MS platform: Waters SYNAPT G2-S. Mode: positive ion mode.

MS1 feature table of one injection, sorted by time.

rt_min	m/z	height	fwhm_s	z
1.84	226.069	1.7e3	21	-
1.84	144.066	1.7e3	33	-
1.92	211.143	1.7e3	24	-
1.92	234.076	1.6e3	34	-
1.98	156.076	1.9e3	24	-
1.98	177.101	1.8e3	17	-
1.98	204.085	1.7e3	32	-
1.98	100.076	1.7e3	29	-
1.98	230.119	1.6e3	20	-
1.98	147.092	1.6e3	20	-
1.98	241.117	1.4e3	20	-
2.04	205.085	1.9e3	57	-
2.04	249.122	1.8e3	29	-
2.04	186.019	1.8e3	25	-
2.04	169.049	1.5e3	25	-
2.04	364.066	1.4e3	32	-
2.04	191.081	1.3e3	29	-
2.04	245.078	1.2e3	53	-
2.04	287.106	1.1e3	34	-
2.04	252.122	1.0e3	34	-
2.12	409.108	1.7e3	17	-
2.12	236.128	1.7e3	29	-
2.12	170.094	1.4e3	86	-
2.12	182.117	1.4e3	37	-
2.12	138.091	1.3e3	74	-
2.12	277.154	1.2e3	34	-
2.12	233.128	1.2e3	25	-
2.12	382.113	1.1e3	24	-
2.18	429.171	1.9e3	32	-
2.18	328.174	1.9e3	17	-
2.18	313.161	1.7e3	37	-
2.18	210.076	1.7e3	34	-
2.18	156.102	1.5e3	25	-
2.18	441.172	1.5e3	20	-
2.26	312.180	1.7e3	20	-
2.26	145.101	1.0e3	41	-
2.26	305.101	9.8e2	33	-
2.32	251.088	2.0e3	37	-
2.32	199.095	1.7e3	44	-
2.32	271.113	1.6e3	36	-
